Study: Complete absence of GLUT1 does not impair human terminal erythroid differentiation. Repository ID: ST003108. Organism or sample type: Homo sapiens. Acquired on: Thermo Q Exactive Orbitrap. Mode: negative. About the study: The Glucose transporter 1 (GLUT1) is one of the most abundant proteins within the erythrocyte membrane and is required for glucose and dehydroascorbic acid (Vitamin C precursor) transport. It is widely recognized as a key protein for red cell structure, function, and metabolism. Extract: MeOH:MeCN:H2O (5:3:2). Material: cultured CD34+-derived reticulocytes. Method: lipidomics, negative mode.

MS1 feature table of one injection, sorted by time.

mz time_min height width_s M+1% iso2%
922.6531 3.49 1.2e5 4 - -
465.4677 3.49 1.1e5 4 - -
899.6136 3.49 7.9e4 4 - -
677.5499 3.49 7.5e4 7 - -
157.0971 3.49 7.2e4 28 - -
831.5495 3.49 7.1e4 4 - -
425.1851 3.49 6.3e4 25 - -
168.1021 3.49 4.6e4 16 - -
241.1444 3.49 4.0e4 9 - -
259.1186 3.49 3.8e4 78 - -
868.6452 3.50 1.6e5 4 - -
906.6598 3.50 1.3e5 3 59 -
714.5450 3.50 1.2e5 3 - -
740.5592 3.50 9.9e4 3 - -
951.6808 3.50 9.0e4 2 - -
875.6091 3.50 8.6e4 6 - -
769.6199 3.50 8.3e4 3 - -
733.5525 3.50 7.7e4 9 - -
852.4806 3.50 5.6e4 3 - -
845.6314 3.52 2.0e5 2 - -
624.5577 3.52 1.4e5 2 54 -
795.6365 3.52 9.8e4 3 - -
925.6668 3.52 7.3e4 4 - -
760.5719 3.52 5.6e4 9 - -
675.5202 3.52 1.2e5 3 - -
834.5622 3.52 1.1e5 4 45 -
627.5320 3.52 1.0e5 3 - -
697.3281 3.52 7.0e4 2 - -
804.5774 3.52 5.1e4 4 - -
700.5898 3.52 4.8e4 3 - -
674.1845 3.52 3.1e4 38 - -
651.5208 3.53 1.3e5 2 - -
901.6309 3.53 8.3e4 3 - -
409.4050 3.53 7.5e4 4 - -
964.6631 3.53 5.7e4 2 - -
924.6708 3.53 4.6e4 5 - -
886.5553 3.53 3.7e4 10 - -
228.1238 3.53 3.1e4 8 - -
213.1128 3.53 2.8e4 5 - -
650.5735 3.55 1.8e5 3 45 -
653.5486 3.55 1.7e5 3 37 -
809.6037 3.55 1.6e5 3 67 -
676.5890 3.55 1.3e5 2 - -
975.7874 3.55 1.3e5 2 - -
860.5792 3.55 1.3e5 2 48 -
863.5550 3.55 1.1e5 3 - -
836.5423 3.55 8.4e4 5 - -
914.6471 3.55 7.6e4 2 - -
862.5926 3.55 5.6e4 4 - -
908.6756 3.55 1.9e5 3 50 -
679.5664 3.55 1.1e5 3 - -
859.6575 3.55 1.1e5 5 - -
846.6782 3.55 1.1e5 3 - -
705.6778 3.55 7.1e4 3 - -
792.5877 3.55 3.3e4 3 - -
156.9899 3.55 2.9e4 11 - -
876.6722 3.56 7.1e4 4 - -
911.6511 3.56 5.3e4 2 - -
850.6499 3.56 5.0e4 3 - -
953.6968 3.56 4.3e4 3 88 -
897.7082 3.57 1.2e5 3 55 -
675.6668 3.57 9.9e4 4 - -
934.6918 3.57 8.8e4 2 - -
678.5605 3.57 7.7e4 2 - -
493.4994 3.57 6.3e4 5 - -
802.5576 3.57 3.3e4 13 - -
143.9904 3.57 2.8e4 10 - -
236.9919 3.57 2.7e4 6 - -
271.9409 3.58 2.9e4 11 - -
887.6497 3.59 1.1e5 3 50 -
423.4212 3.59 9.1e4 3 - -
865.5739 3.59 8.6e4 5 - -
862.6321 3.59 2.9e4 2 - -
910.6897 3.59 4.8e4 5 54 -
895.5086 3.59 3.0e4 10 - -
860.5466 3.59 2.0e4 3 - -
703.5539 3.60 6.3e4 3 - -
507.5150 3.60 5.5e4 5 50 -
679.5510 3.61 7.8e4 3 - -
806.6156 3.61 3.1e4 2 - -
178.0979 3.61 2.7e4 41 - -
282.2520 3.61 2.2e4 4 - -
678.6050 3.61 1.1e5 3 49 -
747.7245 3.61 5.2e4 3 - -
654.5613 3.61 4.4e4 2 - -
736.4929 3.61 2.9e4 9 - -
226.1447 3.61 2.7e4 8 - -
681.5801 3.62 1.4e5 3 47 -
680.5772 3.62 1.2e5 3 - -
644.5983 3.62 5.6e4 2 - -
847.6284 3.62 5.2e4 10 - -
191.9832 3.62 4.7e4 76 - -
739.5874 3.62 4.4e4 10 - -
763.5137 3.62 3.1e4 13 - -
176.9803 3.62 2.5e4 13 - -
223.0204 3.62 2.5e4 4 - -
180.1023 3.62 2.1e4 2 - -
936.7080 3.63 4.9e4 3 64 -
437.4369 3.63 3.5e4 2 - -
805.5769 3.63 3.2e4 12 - -
874.7111 3.63 2.9e4 2 - -
269.1510 3.63 2.7e4 42 - -
194.9551 3.63 2.2e4 11 - -
878.6781 3.64 9.7e4 2 46 -
203.9996 3.64 2.5e4 8 - -
151.0867 3.64 2.3e4 5 - -
717.7141 3.64 7.9e4 4 52 -
877.6724 3.64 7.7e4 3 - -
680.4790 3.64 2.8e4 11 - -
851.5200 3.64 2.5e4 11 - -
222.9518 3.64 2.5e4 17 - -
733.5525 3.64 2.1e4 3 - -
816.5332 3.65 1.1e5 14 61 36
790.5655 3.65 3.1e4 6 - -
655.5529 3.66 8.9e4 2 38 -
846.5697 3.66 5.9e4 21 - -
793.5326 3.66 4.8e4 13 - -
869.5670 3.66 3.4e4 13 - -
158.0814 3.66 2.3e4 41 - -
197.0927 3.66 2.2e4 37 - -
1159.1699 3.66 2.0e4 3 - -
843.5512 3.66 1.8e5 16 - -
819.5515 3.66 1.5e5 15 59 -
535.5464 3.66 5.3e4 4 44 -
706.6321 3.66 5.2e4 5 - -
709.6066 3.66 3.8e4 5 - -
170.8867 3.66 2.0e4 4 - -
451.4526 3.67 7.5e4 3 - -
789.5254 3.67 2.4e4 5 - -
421.1873 3.67 2.3e4 7 - -
214.9034 3.67 2.2e4 10 - -
186.1129 3.67 2.2e4 39 - -
313.2387 3.67 2.0e4 4 - -
195.1134 3.67 1.9e4 15 - -
827.5232 3.68 2.7e4 9 - -
801.5058 3.68 2.3e4 10 - -
200.8584 3.68 2.1e4 7 - -
789.6139 3.68 2.1e4 5 - -
792.5290 3.68 8.1e4 13 - -
818.5446 3.68 4.3e4 12 - -
297.2801 3.68 2.2e4 6 - -
746.5142 3.68 2.0e4 7 - -
164.0821 3.68 1.9e4 10 - -
549.5622 3.69 5.2e4 5 40 -
237.0916 3.69 2.9e4 66 - -
653.4601 3.69 2.5e4 5 - -
158.9383 3.69 2.1e4 2 - -
301.1661 3.69 2.1e4 4 - -
161.0447 3.69 2.1e4 3 - -
1173.7623 3.70 6.1e4 2 113 -
782.5449 3.70 2.8e4 10 - -
465.4679 3.70 2.4e4 4 - -
151.0503 3.70 2.1e4 4 - -
245.1396 3.70 1.9e4 3 - -
423.4214 3.70 1.8e4 4 - -
161.9127 3.71 7.4e4 72 - -
759.7609 3.71 6.4e4 4 62 -
797.5508 3.71 2.9e4 18 - -
715.5126 3.71 2.4e4 6 - -
145.8645 3.71 1.9e4 2 - -
683.5841 3.72 8.7e4 2 - -
170.0815 3.72 2.2e4 39 - -
221.0668 3.72 2.1e4 10 - -
381.3379 3.72 2.2e4 64 - -
411.3485 3.72 2.0e4 2 - -
831.8184 3.73 2.9e4 3 - -
702.5439 3.73 2.6e4 10 - -
131.0702 3.73 1.9e4 9 - -
794.5472 3.74 1.3e5 19 56 -
577.5936 3.74 6.1e4 4 38 -
479.4839 3.74 4.2e4 2 - -
315.1816 3.74 2.1e4 3 - -
343.1771 3.74 2.0e4 5 - -
159.0653 3.74 2.0e4 8 - -
145.0860 3.74 1.9e4 31 - -
691.5203 3.74 2.9e4 12 - -
138.0550 3.74 2.3e4 34 - -
397.3326 3.74 2.2e4 10 - -
157.0609 3.75 2.3e4 5 - -
687.5793 3.75 2.0e4 8 - -
429.2133 3.75 2.0e4 6 - -
139.0866 3.75 1.9e4 3 - -
1211.7552 3.76 2.2e4 3 - -
801.8082 3.77 4.6e4 5 70 -
591.6092 3.77 4.6e4 5 47 -
493.4996 3.77 2.3e4 3 - -
212.1289 3.77 1.9e4 30 - -
215.1649 3.77 1.9e4 2 - -
642.5757 3.77 7.0e4 14 - -
680.5506 3.77 3.0e4 12 - -
156.0657 3.77 1.9e4 4 - -
183.1384 3.78 1.9e4 5 - -
873.8667 3.79 2.4e4 2 - -
151.0867 3.79 2.2e4 30 - -
179.0739 3.79 2.1e4 58 - -
151.0503 3.79 2.1e4 21 - -
198.0767 3.79 1.9e4 7 - -
231.1237 3.79 1.8e4 12 - -
128.0342 3.79 1.7e4 4 - -
677.5507 3.80 1.5e5 13 - -
153.0660 3.80 3.0e4 42 - -
706.5724 3.80 2.6e4 9 - -
171.1131 3.80 2.3e4 21 - -
226.1447 3.80 2.2e4 5 - -
777.5632 3.80 1.8e4 2 - -
163.0869 3.80 1.8e4 7 - -
641.5731 3.81 1.4e5 15 - -
704.5700 3.81 1.2e5 22 - -
643.5765 3.81 2.1e4 7 - -
213.9056 3.81 1.9e4 8 - -
240.0583 3.81 1.7e4 3 - -
633.6564 3.81 4.1e4 4 48 -
843.8551 3.81 3.9e4 4 65 -
704.5989 3.81 2.9e4 12 - -
762.5584 3.81 2.5e4 7 - -
619.6407 3.82 4.4e4 5 - -
340.2036 3.82 2.2e4 20 - -
417.3229 3.82 2.2e4 19 - -
211.0973 3.82 2.0e4 10 - -
266.1519 3.82 1.8e4 2 - -
255.1604 3.82 1.6e4 4 - -
343.1918 3.83 2.2e4 18 - -
362.2867 3.83 1.6e4 3 - -
421.1872 3.83 2.2e4 55 - -
362.0451 3.83 1.8e4 3 - -
715.6109 3.84 2.1e5 23 - -
415.1980 3.84 2.0e4 6 - -
144.0656 3.85 4.6e4 53 - -
761.5589 3.85 4.5e4 8 - -
277.1446 3.85 1.8e4 3 - -
375.1667 3.85 1.7e4 4 - -
141.0911 3.85 1.7e4 3 - -
661.6880 3.86 3.7e4 4 - -
717.6150 3.86 3.6e4 18 - -
885.9019 3.87 2.9e4 6 77 -
159.0654 3.87 2.1e4 3 - -
675.7032 3.87 2.9e4 4 - -
269.1762 3.87 1.7e4 9 - -
381.3743 3.88 2.0e4 7 - -
376.1854 3.88 1.8e4 2 - -
716.6137 3.88 1.2e5 17 - -
398.1161 3.88 2.1e4 20 - -
860.7109 3.88 1.9e4 5 - -
761.3914 3.88 1.9e4 7 - -
197.9060 3.89 2.0e4 4 - -
271.1556 3.89 1.6e4 2 - -
691.5659 3.90 2.8e4 14 - -
676.7063 3.90 2.0e4 2 - -
170.8867 3.90 1.9e4 13 - -
277.0671 3.90 1.4e5 62 - -
785.6713 3.90 8.6e4 20 - -
238.9481 3.90 1.9e4 4 - -
198.0767 3.91 1.9e4 11 - -
183.0364 3.92 1.4e5 65 - -
927.9490 3.92 2.2e4 3 - -
131.0703 3.92 2.1e4 14 - -
341.2699 3.92 1.8e4 8 - -
283.2287 3.92 1.7e4 14 - -
304.0862 3.93 4.9e4 64 - -
371.0662 3.93 2.1e4 44 - -
154.0500 3.93 2.0e4 32 - -
485.0040 3.93 1.8e4 8 - -
362.2866 3.93 1.7e4 5 - -
297.1347 3.93 1.9e4 17 - -
226.1447 3.93 1.9e4 23 - -
225.1858 3.93 1.8e4 11 - -
703.7347 3.94 2.6e4 4 - -
362.0451 3.94 1.8e4 7 - -
197.1542 3.94 1.8e4 20 - -
567.2975 3.95 3.2e4 65 - -
717.7502 3.95 2.7e4 4 - -
343.1775 3.95 2.0e4 19 - -
126.0549 3.95 2.0e4 33 - -
848.6680 3.95 1.7e4 8 - -
786.6739 3.96 5.8e4 22 47 -
231.1349 3.96 2.5e4 40 - -
467.1238 3.96 2.5e4 52 - -
164.0821 3.96 1.8e4 20 - -
167.0706 3.96 1.7e4 8 - -
269.1398 3.97 1.8e4 10 - -
587.3408 3.97 1.7e4 7 - -
401.1823 3.98 2.3e4 7 - -
860.7115 3.98 2.0e4 4 - -
240.0585 3.98 1.9e4 9 - -
341.1734 3.98 1.8e4 5 - -
821.6478 3.98 1.8e4 6 - -
650.1402 3.98 1.7e4 2 - -
745.7818 3.98 2.7e4 4 - -
197.0814 3.98 2.1e4 54 - -
876.1466 3.98 2.0e4 23 - -
453.3957 3.98 1.7e4 6 - -
355.2857 3.98 1.6e4 6 - -
283.1192 3.99 2.1e4 13 - -
198.1130 3.99 1.7e4 10 - -
519.2970 4.00 4.1e4 70 - -
534.1347 4.00 1.9e4 2 - -
423.3849 4.00 1.7e4 13 - -
220.9957 4.00 1.6e4 9 - -
445.2424 4.01 2.6e4 57 - -
759.7967 4.01 1.9e4 4 - -
183.0041 4.01 1.7e4 10 - -
259.0826 4.01 1.6e4 4 - -
490.2533 4.01 1.5e4 4 - -
773.6346 4.01 3.7e4 21 69 -
1157.1712 4.01 2.0e4 7 - -
333.1562 4.01 1.9e4 5 - -
362.2866 4.01 1.8e4 5 - -
266.1517 4.02 2.0e4 47 - -
253.1447 4.02 2.0e4 52 - -
317.1247 4.02 1.8e4 3 - -
257.1505 4.02 1.7e4 6 - -
561.1537 4.02 1.7e4 4 - -
215.1649 4.03 1.9e4 19 - -
325.3114 4.03 1.7e4 3 - -
859.7081 4.03 2.9e4 23 - -
269.1762 4.03 2.1e4 5 - -
185.0925 4.03 1.8e4 3 - -
691.5659 4.03 1.6e4 3 - -
155.1069 4.03 1.5e4 3 - -
165.0660 4.04 2.0e4 15 - -
299.1141 4.04 1.7e4 5 - -
429.1245 4.04 1.5e4 2 - -
203.9995 4.05 1.6e4 3 - -
302.1479 4.05 1.4e4 5 - -
740.5225 4.05 1.7e4 4 - -
211.0973 4.05 1.7e4 7 - -
761.5592 4.06 2.0e4 3 - -
383.2808 4.06 1.9e4 5 - -
691.5203 4.06 1.6e4 3 - -
413.0859 4.06 1.6e4 7 - -
213.9634 4.07 1.6e4 3 - -
207.1135 4.07 1.6e4 5 - -
341.2699 4.08 1.8e4 8 - -
157.0609 4.08 1.8e4 14 - -
695.3004 4.08 1.7e4 5 - -
158.0143 4.08 3.7e4 59 - -
183.1384 4.08 2.1e4 14 - -
238.9481 4.08 2.0e4 14 - -
454.1723 4.08 2.0e4 17 - -
183.0768 4.08 1.6e4 4 - -
413.2186 4.08 1.4e4 2 - -
417.3228 4.09 2.1e4 4 - -
158.9382 4.10 2.1e4 34 - -
381.3742 4.10 1.8e4 5 - -
195.1386 4.10 1.5e4 3 - -
373.0939 4.10 3.0e4 56 - -
301.1661 4.10 2.6e4 58 - -
311.1505 4.10 1.6e4 6 - -
761.3909 4.10 1.6e4 3 - -
156.0657 4.10 1.5e4 4 - -
173.0924 4.11 2.4e4 41 - -
159.0766 4.11 1.8e4 13 - -
217.1190 4.11 1.7e4 2 - -
176.9596 4.11 1.6e4 6 - -
195.8506 4.11 1.6e4 8 - -
128.0341 4.11 1.6e4 11 - -
155.8647 4.12 4.8e4 50 - -
347.0355 4.12 2.1e4 10 - -
387.1671 4.12 2.0e4 5 - -
150.8886 4.12 1.9e4 28 - -
348.0719 4.12 1.6e4 6 - -
239.0775 4.12 1.0e5 80 - -
534.3548 4.12 3.0e4 47 - -
180.1023 4.12 1.9e4 19 - -
228.1239 4.13 2.4e4 35 - -
198.1130 4.13 1.8e4 5 - -
209.9449 4.14 2.9e4 3 - -
198.0767 4.14 1.9e4 9 - -
220.9956 4.14 1.8e4 3 - -
311.2230 4.14 1.6e4 3 - -
213.9635 4.14 1.5e4 3 - -
445.2086 4.14 1.5e4 3 - -
761.5592 4.15 2.5e4 27 - -
362.2867 4.15 1.8e4 6 - -
150.0550 4.15 1.8e4 4 - -
168.0658 4.16 2.1e4 33 - -
167.0705 4.16 1.7e4 10 - -
203.9996 4.16 1.5e4 3 - -
467.2870 4.17 5.3e4 73 - -
343.1917 4.17 2.3e4 43 - -
195.1134 4.17 1.8e4 19 - -
193.0863 4.17 1.6e4 16 - -
211.1700 4.17 1.6e4 3 - -
465.4318 4.17 1.6e4 4 - -
1159.1709 4.18 2.4e4 40 - -
269.1397 4.18 2.2e4 42 - -
283.2287 4.18 1.9e4 3 - -
299.1140 4.19 1.6e4 3 - -
302.1479 4.19 1.5e4 4 - -
297.2800 4.20 2.2e4 52 - -
330.2921 4.20 2.2e4 31 - -
153.8676 4.20 6.8e4 47 - -
176.9595 4.20 1.7e4 3 - -
183.0768 4.20 1.6e4 4 - -
347.1716 4.20 1.6e4 8 - -
355.2859 4.20 1.6e4 3 - -
325.3114 4.20 1.5e4 3 - -
171.1130 4.21 1.8e4 6 - -
375.1666 4.22 1.8e4 3 - -
478.2162 4.22 1.6e4 7 - -
